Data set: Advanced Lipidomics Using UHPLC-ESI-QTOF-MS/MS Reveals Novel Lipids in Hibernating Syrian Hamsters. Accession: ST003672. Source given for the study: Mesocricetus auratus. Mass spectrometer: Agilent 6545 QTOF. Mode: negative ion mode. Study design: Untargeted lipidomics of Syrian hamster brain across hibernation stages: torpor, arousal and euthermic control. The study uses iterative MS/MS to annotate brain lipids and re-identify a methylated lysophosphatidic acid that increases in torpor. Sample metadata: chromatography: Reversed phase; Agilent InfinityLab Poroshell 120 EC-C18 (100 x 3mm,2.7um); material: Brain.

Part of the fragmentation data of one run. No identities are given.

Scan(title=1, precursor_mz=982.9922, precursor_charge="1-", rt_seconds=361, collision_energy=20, mz=np.array([59.075, 61.988, 78.025, 85.006, 85.073, 118.969, 189.230, 225.876, 359.030, 447.977, 449.015, 494.592, 499.354, 646.410, 659.463, 667.079, 698.558, 728.125, 804.078, 806.989, 807.985, 808.944, 808.991, 818.807, 901.875, 910.901, 962.824, 982.987]), intensity=np.array([0.07, 1.00, 0.08, 0.05, 0.05, 0.09, 0.05, 0.06, 0.07, 0.05, 0.06, 0.06, 0.05, 0.09, 0.06, 0.09, 0.08, 0.06, 0.05, 0.15, 0.08, 0.07, 0.35, 0.06, 0.05, 0.06, 0.07, 0.22]))

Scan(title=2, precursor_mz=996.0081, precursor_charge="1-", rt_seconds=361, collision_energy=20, mz=np.array([127.003, 151.019, 156.817, 168.969, 245.918, 338.678, 357.931, 369.949, 379.936, 419.253, 469.943, 546.328, 581.959, 582.919, 593.979, 603.956, 607.237, 659.686, 693.974, 705.991, 727.986, 728.455, 756.709, 789.980, 805.985, 827.982, 879.548, 917.070]), intensity=np.array([0.12, 0.17, 0.23, 0.10, 0.20, 0.10, 0.70, 0.18, 0.11, 0.19, 0.89, 0.10, 1.00, 0.23, 0.35, 0.76, 0.15, 0.12, 0.13, 0.28, 0.11, 0.15, 0.20, 0.16, 0.59, 0.13, 0.12, 0.17]))

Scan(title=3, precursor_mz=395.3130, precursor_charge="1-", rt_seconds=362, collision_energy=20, mz=np.array([64.005, 65.002, 68.971, 109.086, 124.103, 147.000, 182.973, 193.968, 214.085, 283.263, 330.972, 333.049, 392.279]), intensity=np.array([0.03, 1.00, 0.03, 0.08, 0.04, 0.03, 0.04, 0.04, 0.06, 0.04, 0.04, 0.06, 0.03]))

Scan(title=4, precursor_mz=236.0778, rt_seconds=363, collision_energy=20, mz=np.array([48.975, 87.075, 114.037, 124.037, 132.049, 212.972]), intensity=np.array([0.58, 0.23, 0.58, 0.10, 1.00, 0.23]))

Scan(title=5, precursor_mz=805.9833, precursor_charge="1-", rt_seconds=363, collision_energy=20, mz=np.array([59.013, 110.003, 121.085, 122.971, 168.972, 187.029, 220.956, 263.112, 279.021, 319.218, 341.209, 380.952, 467.853, 478.960, 497.959, 499.791, 525.998, 622.825, 624.158, 702.900, 725.569, 732.522, 754.342, 767.426, 769.815, 777.824, 788.518, 805.984]), intensity=np.array([0.13, 0.03, 0.05, 0.22, 0.16, 0.05, 0.02, 0.08, 0.07, 0.09, 0.07, 0.06, 0.07, 0.06, 0.03, 0.12, 0.03, 0.06, 0.07, 0.02, 0.06, 0.02, 0.02, 0.02, 0.03, 0.03, 0.03, 1.00]))

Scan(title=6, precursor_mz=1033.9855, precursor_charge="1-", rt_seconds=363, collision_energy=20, mz=np.array([68.995, 112.985, 1033.982]), intensity=np.array([0.09, 1.00, 0.04]))

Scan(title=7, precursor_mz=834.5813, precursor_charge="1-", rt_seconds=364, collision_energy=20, mz=np.array([80.010, 84.012, 92.926, 141.018, 168.042, 198.833, 255.234, 283.263, 297.242, 357.760, 464.358, 472.676, 474.657, 476.931, 561.951, 572.821, 601.574, 722.184, 732.766, 753.855, 758.537, 760.547, 761.552, 834.579]), intensity=np.array([0.06, 0.09, 0.06, 0.04, 0.06, 0.08, 0.08, 0.04, 0.17, 0.11, 0.03, 0.05, 0.03, 0.05, 0.06, 0.06, 0.10, 0.04, 0.06, 0.03, 0.06, 1.00, 0.13, 0.20]))

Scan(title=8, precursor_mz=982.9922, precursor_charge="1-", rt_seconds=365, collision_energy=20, mz=np.array([61.989, 117.895, 157.004, 160.921, 178.976, 244.177, 328.977, 373.709, 381.936, 406.019, 501.258, 542.857, 584.546, 625.400, 676.427, 720.922, 738.997, 795.333, 806.990, 807.989, 808.992, 869.003, 897.163, 922.648, 932.168, 943.395, 963.471, 982.992]), intensity=np.array([1.00, 0.06, 0.09, 0.12, 0.08, 0.09, 0.12, 0.17, 0.09, 0.10, 0.11, 0.05, 0.08, 0.08, 0.06, 0.07, 0.05, 0.08, 0.23, 0.13, 0.44, 0.07, 0.07, 0.09, 0.17, 0.09, 0.05, 0.18]))

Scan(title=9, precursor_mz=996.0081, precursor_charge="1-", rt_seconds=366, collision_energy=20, mz=np.array([58.083, 70.992, 92.927, 111.004, 165.024, 196.912, 245.913, 246.927, 341.941, 357.930, 379.930, 469.943, 565.962, 581.958, 582.961, 593.979, 594.021, 603.959, 628.276, 693.973, 750.291, 789.990, 805.981, 806.029, 822.163, 839.932, 913.883, 996.022]), intensity=np.array([0.18, 0.19, 0.07, 0.14, 0.14, 0.09, 0.16, 0.13, 0.10, 0.41, 0.29, 0.82, 0.13, 1.00, 0.13, 0.33, 0.11, 0.46, 0.08, 0.64, 0.28, 0.19, 0.56, 0.15, 0.09, 0.10, 0.09, 0.09]))

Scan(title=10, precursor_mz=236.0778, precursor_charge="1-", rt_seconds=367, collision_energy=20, mz=np.array([48.975, 57.974, 63.963, 79.938, 97.088, 97.929, 102.038, 132.046, 154.014, 160.806, 177.090, 201.052, 203.768, 231.853]), intensity=np.array([1.00, 0.19, 0.07, 0.12, 0.10, 0.13, 0.12, 0.40, 0.28, 0.12, 0.16, 0.12, 0.06, 0.25]))

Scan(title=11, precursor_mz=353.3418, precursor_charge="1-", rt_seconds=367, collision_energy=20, mz=np.array([59.013, 59.908, 65.003, 106.988, 111.958, 144.063, 147.003, 188.958, 225.171, 293.031, 293.287, 309.312, 336.163, 353.342]), intensity=np.array([0.02, 0.01, 0.05, 0.03, 0.02, 0.01, 0.02, 0.04, 0.05, 0.01, 0.01, 0.03, 0.02, 1.00]))

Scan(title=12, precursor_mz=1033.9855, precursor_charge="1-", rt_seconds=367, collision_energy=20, mz=np.array([68.996, 112.985, 1033.989]), intensity=np.array([0.15, 1.00, 0.04]))
